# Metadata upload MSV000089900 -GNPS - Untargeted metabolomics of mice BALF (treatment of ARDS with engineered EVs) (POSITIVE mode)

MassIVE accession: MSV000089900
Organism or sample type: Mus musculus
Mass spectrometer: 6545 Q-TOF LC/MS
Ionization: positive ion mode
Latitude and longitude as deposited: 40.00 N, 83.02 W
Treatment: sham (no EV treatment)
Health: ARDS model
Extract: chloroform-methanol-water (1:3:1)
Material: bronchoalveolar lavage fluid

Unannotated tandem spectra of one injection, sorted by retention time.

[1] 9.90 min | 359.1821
185.1119: 59
294.8980: 5
321.1386: 24
326.9435: 12
327.0739: 13
327.9047: 11
341.2961: 10
343.2057: 8
351.1970: 42
359.1796: 1000

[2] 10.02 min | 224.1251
57.0706: 322
84.9957: 215
89.0696: 251
93.0790: 47
122.0938: 52
160.9354: 131
178.0850: 293
178.9541: 127
179.9424: 308
189.1281: 88
206.9738: 91
224.1255: 1000

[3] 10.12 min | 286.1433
84.9570: 199
85.0009: 7
101.0556: 123
103.0764: 99
125.0603: 110
158.0869: 38
167.0041: 111
181.1597: 89
196.9160: 13
240.0630: 192
243.0492: 92
243.0655: 25
244.0575: 35
249.9749: 142
250.0169: 74
250.1214: 138
255.1139: 27
266.9220: 110
268.1198: 71
268.2234: 36
268.9072: 62
270.0269: 39
286.1432: 1000

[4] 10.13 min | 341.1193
84.0805: 90
95.0872: 32
98.9708: 16
123.0791: 30
125.0424: 46
135.0818: 18
151.0220: 40
154.0883: 13
169.0452: 389
173.0796: 176
184.8992: 50
195.0631: 116
210.1434: 36
213.0640: 42
221.0490: 19
236.1663: 49
239.0978: 13
266.9179: 21
267.0228: 39
267.0948: 39
290.9441: 50
293.1411: 41
295.1357: 43
322.9708: 44
323.1938: 55
326.2672: 22
338.2791: 36
341.1192: 1000

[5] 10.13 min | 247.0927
86.9739: 322
87.0249: 15
98.9917: 88
109.0989: 124
119.0447: 156
131.0352: 268
157.0506: 307
166.9304: 404
166.9687: 23
183.0698: 233
184.8993: 47
184.9940: 275
201.0826: 447
207.8496: 82
210.8562: 115
214.9065: 98
214.9929: 216
218.9562: 353
219.0179: 23
247.0942: 1000

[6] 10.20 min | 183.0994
50.9311: 38
69.0326: 50
93.0682: 471
95.0052: 373
105.0693: 156
106.9513: 248
118.9210: 435
120.9519: 25
130.0287: 85
132.9776: 42
133.0231: 762
136.9316: 1000
136.9736: 45
136.9867: 32
139.0730: 50
141.0677: 94
150.9084: 98
150.9347: 103
152.8704: 186
157.0140: 176
181.0748: 421
181.0999: 38

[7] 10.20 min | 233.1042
57.0684: 822
69.0184: 376
97.0146: 214
98.9952: 170
129.0542: 665
129.0952: 27
136.9315: 463
140.9109: 109
145.0163: 159
170.9075: 55
177.1016: 497
181.8103: 21
204.9492: 519
204.9619: 225
209.9223: 110
214.9391: 458
215.0097: 271
217.9752: 64
223.0686: 20
233.1071: 1000

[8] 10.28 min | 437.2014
54.0344: 28
129.0670: 20
145.0147: 81
189.0405: 84
233.0677: 513
259.0826: 51
275.0724: 26
277.0941: 193
303.1112: 92
304.1346: 60
321.1199: 51
348.1565: 34
370.1755: 53
370.6732: 59
371.1270: 43
375.1914: 28
378.8394: 32
392.1855: 309
392.6847: 39
414.1981: 1000
414.6973: 285

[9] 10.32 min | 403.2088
233.0713: 18
259.1540: 12
338.9624: 8
352.8746: 19
384.9574: 27
394.3684: 26
395.2193: 42
403.2075: 1000

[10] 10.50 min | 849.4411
193.1198: 8
507.2920: 10
656.9016: 26
737.7655: 48
745.6595: 49
749.7017: 26
758.2056: 39
790.4721: 12
792.3192: 29
799.9781: 48
818.8074: 41
825.8040: 12
826.9800: 7
832.1046: 48
839.4487: 48
843.1893: 45
844.0306: 27
844.4820: 49
845.4929: 15
847.8599: 48
849.4402: 1000

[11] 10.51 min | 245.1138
58.0669: 110
84.9562: 554
157.0487: 413
162.9032: 318
180.8724: 835
194.9485: 1000
194.9984: 119
198.1820: 534
199.1548: 353
226.9001: 926
227.0568: 386

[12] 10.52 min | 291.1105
82.0666: 122
83.0842: 272
84.9945: 74
100.1107: 332
101.0605: 182
107.0450: 160
110.0612: 255
111.0112: 104
113.0260: 73
141.1173: 86
146.1034: 109
155.1129: 177
157.0527: 403
164.8703: 136
182.1535: 428
199.1785: 151
201.0789: 617
209.0476: 116
210.1457: 120
210.1561: 111
227.0601: 168
235.0237: 72
240.1116: 120
245.1061: 1000
249.1116: 116
273.2588: 79
275.0689: 87
277.0879: 129

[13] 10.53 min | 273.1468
84.9603: 72
98.9894: 18
101.0546: 47
153.0226: 94
157.1010: 13
158.1831: 17
195.0638: 69
197.0759: 15
200.9592: 77
200.9981: 6
205.0511: 136
209.0464: 249
209.0990: 6
224.9004: 93
227.0568: 38
229.1404: 48
273.1469: 1000

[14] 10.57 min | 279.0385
70.9779: 58
84.9595: 251
120.9603: 82
161.9642: 20
163.0391: 82
169.0136: 64
177.1245: 221
177.1928: 7
193.0674: 91
203.0961: 173
214.9382: 69
217.1344: 109
218.9009: 301
218.9718: 15
221.1176: 145
226.9896: 57
241.9340: 27
242.9354: 56
242.9675: 209
248.2504: 75
248.9077: 53
260.9824: 37
279.0370: 1000

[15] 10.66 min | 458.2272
58.0649: 73
89.0581: 92
101.0564: 81
102.0669: 75
177.0830: 135
189.0419: 354
229.1645: 87
233.0687: 607
277.0956: 221
278.0962: 147
303.1100: 192
321.1173: 39
361.1645: 150
362.6921: 112
365.8110: 81
370.1689: 46
375.1875: 87
392.9200: 45
408.8466: 136
425.7783: 131
427.2041: 112
428.2177: 48
435.2169: 166
436.2115: 600
436.7170: 262
436.7606: 55
442.2279: 372
458.2279: 1000

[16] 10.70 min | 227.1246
61.0385: 466
84.9585: 452
85.9654: 369
96.8926: 76
99.0589: 123
100.1119: 207
106.9726: 164
123.0631: 122
147.0205: 65
148.9515: 77
150.9632: 142
165.0798: 42
171.8355: 23
173.0992: 106
194.9353: 70
195.0825: 1000
198.0725: 52
208.8986: 172
209.1665: 272

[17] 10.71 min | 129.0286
84.9602: 49
85.0126: 52
85.0233: 58
97.0043: 164
100.9309: 164
101.0157: 20
101.0250: 7
109.0221: 122
129.0296: 1000

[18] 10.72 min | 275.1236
84.9575: 56
171.0676: 213
178.8985: 23
195.1329: 149
196.9399: 122
211.0644: 283
211.1096: 10
217.8650: 136
220.9573: 124
229.8772: 227
233.0652: 12
241.9375: 181
242.9756: 38
248.0399: 35
275.1228: 1000

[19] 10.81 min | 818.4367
81.0343: 35
150.0438: 30
532.3439: 30
622.1058: 34
685.3914: 69
695.2830: 45
696.6584: 84
718.6735: 84
720.6591: 29
773.1337: 84
787.4218: 32
796.1616: 84
799.4506: 86
802.2802: 70
806.9600: 20
811.7635: 28
812.9167: 84
813.8174: 50
814.4792: 87
814.9061: 86
814.9761: 27
815.1691: 85
815.7178: 45
818.4370: 1000

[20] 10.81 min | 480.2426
81.0682: 38
123.0797: 67
128.0235: 17
175.1139: 81
232.2542: 25
233.0647: 70
259.0836: 23
277.0949: 105
303.1087: 71
366.9360: 15
370.1718: 82
370.2090: 13
392.1767: 43
420.1690: 89
436.2071: 117
436.3170: 10
437.2668: 10
458.2231: 215
458.2549: 114
468.2386: 44
471.2523: 55
478.7070: 43
480.2417: 1000

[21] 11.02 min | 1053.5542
595.3116: 83
637.3594: 55
725.4903: 88
889.5967: 77
916.8597: 95
931.1561: 91
952.2532: 54
973.9514: 39
975.7167: 90
985.1483: 88
985.2421: 37
996.0074: 93
1029.8729: 89
1039.3596: 94
1040.5547: 87
1043.9507: 69
1046.1217: 49
1046.4562: 88
1047.2037: 50
1048.3230: 78
1050.7814: 89
1051.3198: 83
1051.4430: 100
1051.5758: 47
1051.7521: 122
1051.8098: 65
1051.9628: 28
1053.5573: 1000

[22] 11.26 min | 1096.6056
734.4667: 37
734.9595: 56
887.2047: 57
922.1760: 58
938.9847: 57
949.5566: 56
949.6519: 21
1036.9399: 21
1039.5887: 58
1073.4506: 57
1084.7439: 56
1088.2720: 54
1090.3049: 56
1090.5492: 18
1090.9119: 33
1091.4917: 57
1092.3450: 58
1093.5653: 58
1093.7209: 60
1094.1423: 97
1094.2920: 19
1094.4023: 53
1094.6857: 57
1094.8192: 20
1096.6033: 1000

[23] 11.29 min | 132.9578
68.9804: 41
86.9517: 31
88.9680: 151
89.0595: 43
100.9308: 57
101.0081: 1000
104.9458: 27
132.9580: 313

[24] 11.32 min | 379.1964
89.0609: 50
111.0415: 56
122.0538: 36
133.0860: 16
189.0372: 6
196.0845: 18
218.0899: 15
233.0657: 15
262.1247: 33
277.0880: 6
284.1374: 27
301.3282: 23
321.1210: 35
330.1746: 8
350.6816: 17
364.8521: 14
365.1431: 18
379.1978: 1000

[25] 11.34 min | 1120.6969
679.1044: 48
679.2333: 8
688.2858: 18
928.0687: 48
928.1827: 12
929.9561: 24
941.7477: 48
954.6706: 26
1001.8405: 29
1051.0292: 21
1054.1880: 33
1063.9889: 24
1106.9998: 17
1114.7069: 48
1116.9332: 48
1117.5408: 49
1118.1138: 49
1118.3269: 55
1118.3846: 9
1118.8604: 48
1118.9912: 63
1120.6952: 1000

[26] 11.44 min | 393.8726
67.0151: 17
71.0476: 25
89.0588: 73
121.0048: 12
133.0869: 27
145.0087: 6
166.0828: 11
196.0769: 11
227.1010: 7
233.0659: 19
240.1113: 16
243.1219: 16
284.1303: 16
306.1401: 24
307.0901: 18
321.1166: 12
323.1088: 10
347.1355: 9
350.6750: 13
356.1177: 9
365.1525: 16
379.1815: 13
393.8727: 1000

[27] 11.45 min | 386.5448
64.0066: 76
69.0330: 63
86.0180: 133
87.0316: 84
89.0603: 828
90.0641: 105
99.0409: 85
130.0452: 318
131.0603: 1000
131.1144: 53
133.0858: 88
152.0563: 349
174.0715: 485
175.0539: 146
177.1103: 86
183.0771: 67
196.0845: 283
210.1114: 67
234.0702: 85
240.1107: 231
262.1177: 92
277.0947: 43
293.1411: 75
306.1528: 61
314.1427: 63
337.1574: 45
380.6865: 94
381.6985: 107

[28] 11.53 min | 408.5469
67.0151: 127
73.0270: 324
89.0590: 739
111.0432: 102
133.0865: 669
174.0705: 337
175.0488: 93
177.1099: 102
188.0931: 221
197.0867: 154
201.1069: 113
233.0681: 174
240.1073: 209
259.0866: 194
262.1265: 468
277.0903: 370
306.1538: 303
321.1222: 112
348.1355: 102
392.1716: 112
393.8699: 1000
394.2035: 218

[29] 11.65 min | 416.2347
64.0062: 168
73.0633: 66
78.0312: 35
80.0528: 55
86.0175: 35
89.0595: 1000
90.0634: 93
117.0913: 31
130.0450: 127
131.0611: 227
133.0845: 286
134.0902: 25
152.0588: 59
161.0733: 54
174.0731: 108
177.1109: 29
188.1064: 48
196.0875: 102
218.0972: 75
233.0667: 64
240.1082: 50
262.1226: 51
292.1292: 25
336.1604: 25
350.1802: 43
372.6973: 48
402.6939: 55
403.7093: 53

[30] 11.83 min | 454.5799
177.1056: 638
239.0721: 626
243.1153: 526
257.8006: 1000
283.9617: 643
301.8239: 504
436.7477: 401
447.2547: 267

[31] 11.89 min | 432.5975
89.0596: 490
124.1565: 60
133.0833: 375
155.0973: 442
177.1131: 402
190.1185: 158
199.1237: 383
219.1131: 52
221.1390: 1000
243.0650: 64
243.1086: 58
243.1518: 739
265.1633: 790
287.0739: 135
287.1113: 79
287.1730: 72
288.1760: 65
309.1905: 82
310.1903: 124
327.2051: 144
353.2114: 65
356.2295: 144
375.2281: 59
375.7245: 88
417.9160: 68
418.2582: 234

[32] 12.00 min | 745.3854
147.0787: 11
219.1391: 7
220.1393: 9
259.1596: 10
358.8905: 20
493.4102: 10
559.3470: 32
586.7269: 5
587.6767: 7
628.5829: 24
668.7615: 14
687.7534: 29
722.3201: 11
722.3773: 213
722.8828: 43
723.3909: 11
723.4973: 8
725.2100: 5
732.3214: 6
742.1353: 7
743.3929: 31
743.5180: 5
743.8745: 66
745.3852: 1000

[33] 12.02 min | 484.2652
133.0849: 8
144.0754: 18
146.0902: 14
166.0892: 10
210.1163: 12
265.1655: 7
276.1470: 14
331.1930: 16
342.1784: 15
423.1017: 21
441.2667: 12
448.2404: 14
464.1073: 15
470.2561: 15
477.5840: 10
477.9309: 10
484.2654: 1000

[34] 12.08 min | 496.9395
132.0533: 8
342.1891: 10
405.2132: 9
476.9590: 78
477.2924: 28
490.2868: 8
491.2829: 12
496.9388: 1000

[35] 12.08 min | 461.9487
87.0448: 8
89.0587: 9
133.0869: 13
155.0982: 14
177.1121: 67
199.1228: 20
212.1362: 9
221.1368: 48
243.1524: 64
244.1532: 6
265.1651: 33
280.1695: 14
287.1773: 25
309.1906: 11
323.8571: 11
331.2013: 10
353.2142: 22
361.9593: 5
375.9175: 6
415.2506: 10
416.2523: 8
419.2545: 7
447.2354: 5
459.2750: 6
461.9486: 1000

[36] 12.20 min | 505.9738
73.0281: 5
89.0603: 9
124.0810: 8
133.0854: 15
177.1103: 34
199.1241: 19
221.1372: 40
243.1513: 19
265.1656: 36
287.1814: 14
309.1886: 8
331.2046: 9
353.2186: 10
375.2241: 8
505.9745: 1000

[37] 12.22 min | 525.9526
67.0152: 26
71.0690: 9
73.0270: 31
80.0534: 11
86.0165: 12
87.0419: 19
89.0587: 147
90.0603: 28
102.0659: 9
115.0741: 10
124.0828: 11
131.0695: 15
133.0847: 48
144.0772: 29
166.0856: 13
176.0666: 12
177.1102: 23
188.1062: 20
195.0629: 10
204.0713: 12
233.0712: 9
327.1950: 13
463.2474: 13
511.2686: 21
511.6120: 19
512.2687: 11
513.9328: 15
525.9501: 1000

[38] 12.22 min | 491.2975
80.0519: 6
89.0589: 8
133.0845: 20
155.1004: 20
177.1112: 27
199.1232: 22
212.1341: 14
221.1389: 51
243.1524: 53
265.1635: 36
287.1794: 34
309.1905: 21
353.7224: 13
376.0362: 5
397.2407: 8
411.9175: 12
491.2997: 1000

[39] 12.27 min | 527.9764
89.0579: 19
133.0855: 7
146.0873: 10
177.1128: 11
232.1298: 8
254.1554: 6
263.0972: 8
276.1534: 11
320.1779: 5
331.1935: 14
353.2123: 5
474.2648: 7
497.2711: 8
521.6455: 5
527.9755: 1000

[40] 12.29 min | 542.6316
89.0597: 6
109.0006: 17
146.0896: 14
178.1124: 12
232.1301: 5
243.1197: 10
499.6745: 9
512.6196: 7
514.4995: 9
517.7889: 9
526.9554: 14
535.6184: 15
535.9728: 15
537.2930: 15
542.6313: 1000

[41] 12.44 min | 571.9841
208.8960: 7
210.1160: 8
221.1420: 5
265.1579: 10
298.1660: 10
305.1609: 8
359.1820: 11
468.9420: 13
507.2852: 12
558.9734: 8
571.9876: 1000

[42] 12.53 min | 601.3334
287.1511: 10
485.7614: 6
507.3141: 5
536.3174: 12
595.0167: 7
595.3394: 8
595.6597: 9
598.6919: 15
601.3332: 1000

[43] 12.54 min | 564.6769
58.0392: 8
89.0601: 17
133.0852: 11
177.1122: 29
179.1255: 5
199.1257: 11
221.1385: 29
222.1386: 5
243.1508: 24
265.1654: 30
397.2374: 18
399.2573: 7
564.6768: 1000

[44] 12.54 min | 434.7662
89.0586: 24
124.0779: 13
133.0837: 78
155.0975: 26
155.1199: 22
168.1073: 11
175.0956: 13
177.1130: 38
199.1243: 14
219.1227: 18
221.1388: 47
222.1425: 14
235.8110: 18
243.1513: 54
265.1596: 42
279.8404: 22
280.1747: 11
309.1959: 25
309.8564: 15
310.1951: 14
323.8712: 19
324.2014: 14
348.1950: 12
397.2399: 11
408.4996: 18
430.2753: 19
434.7667: 1000

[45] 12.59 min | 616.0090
213.7704: 6
534.8923: 8
596.9906: 7
616.0093: 1000

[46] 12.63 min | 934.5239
934.0314: 26
934.5287: 1000

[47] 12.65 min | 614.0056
89.0579: 11
95.0486: 15
210.1138: 10
221.1366: 27
397.2352: 16
520.6516: 9
549.6395: 19
550.6443: 11
551.4551: 22
579.3361: 14
585.6950: 14
593.6860: 13
594.0010: 13
594.0311: 14
594.3569: 19
594.6902: 27
594.7166: 10
605.6317: 18
609.0229: 17
609.3064: 15
609.3453: 18
614.0030: 1000

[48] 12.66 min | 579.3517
89.0601: 23
133.0865: 10
155.0947: 9
177.1103: 25
221.1291: 13
243.1503: 20
265.1629: 16
309.1893: 19
310.2981: 8
353.7241: 7
384.2324: 9
397.2406: 7
441.2629: 18
462.2688: 10
485.2924: 17
507.3081: 8
529.3110: 6
535.6673: 8
551.8397: 7
573.9764: 17
574.0452: 5
579.3525: 1000

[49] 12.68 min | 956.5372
956.0536: 29
956.4098: 8
956.5418: 1000

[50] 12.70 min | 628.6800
133.0811: 9
254.1443: 9
264.0167: 17
277.1528: 13
314.8613: 17
334.9134: 8
344.2175: 12
397.7387: 10
504.9350: 10
549.6704: 19
577.0225: 9
599.6960: 9
608.6978: 31
609.0291: 38
609.3784: 8
618.4956: 19
623.3731: 8
625.9646: 20
628.6815: 1000

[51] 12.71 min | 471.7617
73.0647: 18
80.0537: 31
89.0576: 33
124.0807: 36
133.0846: 52
177.1123: 38
199.1268: 36
221.1370: 36
233.7863: 54
243.1465: 25
265.1641: 40
277.8115: 27
287.1847: 20
294.1814: 25
305.3006: 18
353.2082: 31
369.7230: 26
375.7933: 29
379.4537: 28
456.7823: 36
457.0175: 48
457.2744: 39
461.2601: 26
467.7849: 471
468.0357: 239
468.2806: 83
469.3639: 32
471.7610: 1000
